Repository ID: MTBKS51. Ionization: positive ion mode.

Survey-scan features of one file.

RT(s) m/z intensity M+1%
293 740.098 3.7e1 -
294 812.149 5.5e1 -
294 147.052 4.4e1 -
295 450.203 1.8e2 -
295 257.110 8.5e1 -
295 179.077 8.4e1 -
295 457.115 8.2e1 -
295 464.218 5.1e1 32
296 561.167 5.0e1 -
297 365.051 1.3e2 -
297 731.142 3.6e1 -
297 1075.157 1.1e2 -
297 397.013 9.7e1 -
297 379.046 9.0e1 -
297 372.134 7.2e1 -
297 1045.193 6.8e1 -
297 719.097 6.6e1 -
298 339.077 1.2e2 -
298 394.004 8.8e1 -
298 529.034 7.0e1 -
298 209.078 6.4e1 -
298 733.090 4.9e1 -
298 513.100 4.7e1 -
298 399.008 3.9e1 -
301 111.985 3.7e1 -
301 154.991 6.4e1 -
303 159.973 3.9e1 -
304 182.196 1.2e2 16
306 154.998 5.2e1 -
306 335.067 4.7e1 -
307 559.203 6.5e1 36
307 612.114 6.4e1 -
307 207.145 4.4e1 -
307 111.989 3.8e1 -
308 191.149 4.6e1 -
309 154.993 6.1e1 -
311 237.121 3.8e1 -
311 518.034 1.7e2 -
311 520.032 7.3e1 28
311 124.117 7.0e1 -
311 102.015 4.5e1 -
312 437.068 2.0e2 38
312 188.116 7.5e1 -
312 408.118 7.5e1 -
312 400.151 6.9e1 -
312 420.064 4.8e1 -
312 519.029 3.9e1 -
312 204.095 5.7e1 -
315 111.988 4.4e1 -
319 747.326 4.5e1 -
319 182.982 6.2e1 -
320 237.118 4.7e1 -
320 172.002 4.2e1 -
321 154.996 7.3e1 -
322 102.019 4.7e1 -
324 159.972 4.0e1 -
324 502.174 9.3e1 -
325 693.108 4.7e1 -
325 615.169 3.7e1 -
325 1202.390 1.3e2 55
325 207.073 1.2e2 -
325 624.224 7.4e1 -
325 182.981 6.2e1 -
326 610.215 7.2e1 31
326 692.102 5.1e1 -
326 687.132 3.8e1 -
327 595.189 5.3e1 33
329 154.992 6.8e1 -
329 102.018 4.6e1 -
331 610.216 3.8e1 -
335 158.009 1.2e2 -
339 442.099 4.9e1 -
343 154.993 7.4e1 -
343 576.190 3.8e1 -
344 351.117 7.5e1 -
344 182.985 5.8e1 -
344 603.284 5.2e1 -
344 647.110 4.9e1 -
344 207.166 4.6e1 -
344 665.286 4.4e1 -
345 592.181 1.4e2 -
345 441.051 5.1e1 -
345 207.070 1.2e2 9
345 646.098 6.6e1 -
346 309.236 4.3e1 -
350 154.996 7.0e1 -
350 182.982 6.2e1 -
350 111.989 4.1e1 -
353 422.134 1.9e2 -
353 524.136 1.2e2 -
353 453.082 1.1e2 -
353 531.047 1.1e2 -
353 454.089 6.4e1 -
353 420.153 5.9e1 -
353 1009.148 5.0e1 71
353 979.191 3.9e1 -
353 769.155 3.6e1 -
354 422.130 1.8e2 -
354 414.171 1.5e2 23
354 434.081 1.5e2 27
354 478.131 1.2e2 -
354 766.143 9.7e1 -
354 536.042 9.6e1 -
354 535.041 6.0e1 -
354 449.088 4.5e1 40
354 170.104 4.4e1 -
354 436.111 4.4e1 -
354 592.195 3.8e1 -
354 972.256 3.6e1 47
354 414.164 1.1e2 31
354 516.074 7.7e1 -
354 955.232 7.6e1 53
354 380.161 5.3e1 -
354 186.138 4.4e1 -
354 768.141 4.3e1 -
354 929.202 3.6e1 -
355 252.117 1.3e2 -
355 502.086 8.1e1 27
356 202.132 1.5e2 -
357 467.078 3.7e1 -
357 575.185 4.1e1 -
361 158.008 1.2e2 -
361 355.123 3.8e1 -
361 325.115 7.2e1 -
362 111.986 4.7e1 -
364 102.017 5.2e1 -
366 113.968 1.8e2 -
366 130.972 1.5e2 -
366 141.965 1.2e2 -
366 172.000 3.8e1 -
370 154.995 7.5e1 -
371 575.178 1.1e2 40
372 158.010 8.9e1 -
372 207.073 5.0e1 -
375 169.986 4.0e1 -
377 111.987 4.4e1 -
378 169.985 3.7e1 -
381 543.210 1.3e2 33
381 596.119 6.0e1 -
381 596.128 4.1e1 -
382 525.199 7.7e1 -
383 102.019 5.9e1 -
386 102.016 4.5e1 -
386 169.987 3.7e1 -
386 182.984 6.6e1 -
388 559.207 3.6e1 -
396 158.008 1.2e2 -
398 159.972 4.4e1 -
405 111.988 5.7e1 -
415 159.971 4.4e1 -
415 171.999 4.0e1 -
417 159.972 4.2e1 -
417 154.994 7.7e1 -
419 102.019 5.4e1 -
422 111.984 4.4e1 -
423 156.973 3.7e1 -
423 182.983 6.9e1 -
426 128.956 1.1e2 -
426 169.984 4.3e1 -
430 102.017 5.4e1 9
432 172.002 3.7e1 -
436 182.980 5.9e1 -
438 111.986 5.1e1 -
439 154.994 7.4e1 -
439 226.183 6.5e1 15
444 111.988 4.6e1 -
445 154.997 7.9e1 -
446 172.000 3.6e1 -
455 159.971 5.0e1 -
456 169.983 3.7e1 -
459 154.993 7.7e1 -
459 111.988 5.5e1 -
459 139.992 3.6e1 -
459 184.987 4.3e1 -
461 154.997 7.4e1 -
461 102.019 5.0e1 -
465 156.976 4.8e1 -
465 159.973 3.7e1 -
467 182.986 6.3e1 -
470 154.991 7.1e1 -
473 111.987 5.1e1 -
473 172.000 3.6e1 -
475 156.976 4.8e1 -
477 141.965 1.1e2 -
478 154.995 7.3e1 -
479 482.231 5.1e1 -
480 518.115 5.2e1 43
481 102.016 3.8e1 -
481 130.013 7.8e1 -
486 102.020 5.5e1 -
486 169.986 5.0e1 -
488 186.963 1.4e2 -
489 102.016 3.9e1 -
490 139.991 3.7e1 -
490 171.999 3.7e1 -
492 159.970 4.2e1 -
493 159.973 4.1e1 -
494 228.202 8.4e1 -
500 102.015 3.7e1 -
500 662.258 4.1e1 -
503 111.988 5.0e1 -
510 102.017 4.3e1 -
510 387.191 3.7e1 -
511 130.013 8.0e1 -
511 111.988 4.8e1 -
511 184.993 3.8e1 -
514 159.970 3.9e1 -
515 169.984 4.3e1 -
517 184.988 4.3e1 -
519 156.976 3.6e1 -
520 159.973 4.4e1 -
521 154.995 7.0e1 -
522 102.019 4.3e1 -
530 156.975 3.7e1 -
530 169.984 3.9e1 -
532 182.991 4.6e1 -
533 102.020 5.3e1 -
534 675.264 1.5e2 58
536 184.987 3.7e1 -
537 105.073 1.9e2 10
537 474.252 1.7e2 33
537 790.380 1.6e2 -
537 267.130 1.3e2 19
537 409.168 7.9e1 -
537 487.105 7.7e1 -
537 405.212 7.4e1 -
537 455.223 4.3e1 -
537 488.267 7.8e1 -
537 281.110 6.9e1 15
537 425.136 6.4e1 25
537 369.179 5.9e1 -
538 466.225 1.4e2 25
538 121.069 1.3e2 -
538 369.174 5.3e1 35
538 486.101 1.2e2 -
538 432.245 1.0e2 35
538 419.230 9.2e1 -
538 281.107 7.4e1 14
538 366.050 3.8e1 -
544 425.140 4.3e1 -
546 139.993 4.6e1 -
546 676.276 3.6e1 -
547 156.977 3.8e1 -
548 182.984 6.2e1 -
551 184.993 4.7e1 -
551 486.102 4.4e1 -
555 432.241 5.4e1 -
555 389.191 4.5e1 -
556 154.993 6.5e1 -
556 267.125 4.8e1 -
556 186.962 1.2e2 -
556 288.293 4.7e1 -
557 409.166 4.2e1 -
557 102.017 4.2e1 -
558 288.300 3.6e1 -
559 474.250 7.7e1 -
560 184.988 4.4e1 -
561 404.210 6.5e1 -
561 389.188 3.9e1 -
561 186.964 1.2e2 -
561 267.131 5.5e1 -
561 169.984 4.1e1 -
562 242.294 6.3e1 -
563 409.169 3.6e1 -
567 186.963 1.3e2 -
570 182.978 6.7e1 -
571 184.989 4.4e1 -
572 156.977 4.4e1 -
572 139.993 3.8e1 -
576 242.286 4.4e1 -
578 156.976 3.9e1 -
578 141.965 8.5e1 -
578 242.293 3.8e1 -
579 186.965 1.3e2 -
581 154.996 7.2e1 -
581 169.984 3.8e1 -
587 182.979 6.7e1 -
588 184.993 4.2e1 -
590 128.956 8.5e1 -
590 139.993 4.9e1 -
590 102.015 3.8e1 -
591 169.983 4.1e1 -
592 141.966 8.8e1 -
592 128.958 8.1e1 -
592 111.986 3.7e1 -
593 186.964 1.3e2 -
597 159.973 4.5e1 -
598 186.963 1.2e2 15
600 182.983 6.6e1 -
600 184.989 4.9e1 -
602 182.978 6.7e1 -
602 346.301 1.0e2 26
603 135.121 6.6e1 -
604 191.187 6.4e1 -
604 186.967 1.0e2 -
605 191.185 5.0e1 -
606 346.298 1.1e2 -
607 130.013 7.7e1 -
608 139.992 5.0e1 -
609 376.313 8.5e1 -
609 149.959 4.4e1 -
610 390.325 1.1e2 -
610 341.278 5.0e1 -
611 381.265 4.8e1 -
612 390.329 9.1e1 -
613 151.101 3.7e1 -
614 135.123 4.6e1 -
614 381.269 4.4e1 -
614 111.987 3.9e1 -
615 139.995 4.1e1 -
616 390.324 8.1e1 -
618 186.966 1.1e2 -
618 154.996 7.2e1 -
619 354.287 4.6e1 -
620 139.993 5.1e1 -
623 154.992 7.1e1 -
624 376.309 4.8e1 -
625 354.292 5.7e1 -
626 184.988 4.4e1 -
626 141.967 8.9e1 -
630 390.324 6.7e1 -
631 354.290 4.3e1 -
632 381.267 4.1e1 -
633 128.958 6.4e1 -
635 182.977 7.2e1 -
639 111.523 3.7e1 -
643 354.294 3.7e1 -
647 149.957 3.9e1 -
647 182.979 6.9e1 -
648 354.289 4.6e1 29
656 154.991 6.2e1 -
658 111.524 4.1e1 -
659 139.993 6.2e1 -
660 141.965 9.2e1 -
660 184.992 5.6e1 -
660 154.995 6.8e1 -
661 143.967 4.1e1 -
662 182.977 7.4e1 -
664 158.010 8.6e1 -
669 182.981 8.3e1 -
673 141.967 8.2e1 -
680 111.522 4.2e1 -
682 182.978 7.1e1 -
684 111.525 3.9e1 -
685 141.966 8.3e1 -
686 186.965 9.5e1 -
686 184.992 6.0e1 -
690 101.074 4.1e1 -
691 141.965 8.9e1 -
693 335.285 3.8e1 -
695 182.980 6.3e1 -
697 182.976 6.1e1 -
699 186.967 1.0e2 -
700 154.989 5.4e1 -
702 158.009 9.3e1 -
702 154.994 4.0e1 -
707 154.988 5.9e1 -
707 130.972 5.0e1 -
708 484.391 9.4e1 -
709 154.993 5.8e1 -
709 149.957 3.6e1 -
712 529.421 3.8e1 -
713 616.459 4.7e1 -
714 572.439 7.5e1 -
714 454.374 5.5e1 -
714 542.438 6.2e1 -
714 140.998 4.0e1 -
715 335.281 7.2e1 -
716 186.964 8.4e1 -
717 485.397 3.9e1 -
718 396.338 6.9e1 -
718 366.322 6.1e1 -
719 440.363 1.1e2 -
720 128.956 4.2e1 -
722 154.991 5.3e1 -
723 186.963 5.9e1 -
723 143.967 4.4e1 -
723 186.988 4.1e1 -
723 130.972 3.7e1 -
724 485.389 5.4e1 -
725 141.965 7.3e1 -
725 440.367 1.2e2 -
727 223.995 4.1e1 -
729 542.433 5.4e1 -
730 440.360 1.3e2 -
730 149.960 4.1e1 -
730 616.467 6.0e1 -
730 154.988 5.7e1 -
731 529.418 4.7e1 -
731 186.989 4.2e1 -
732 572.438 9.5e1 39
732 139.995 6.8e1 -
733 141.967 7.2e1 -
733 528.415 1.3e2 -
733 454.378 7.5e1 36
734 484.389 1.7e2 33
734 498.405 6.4e1 37
734 424.362 4.0e1 -
735 130.972 3.8e1 -
735 440.363 1.4e2 35
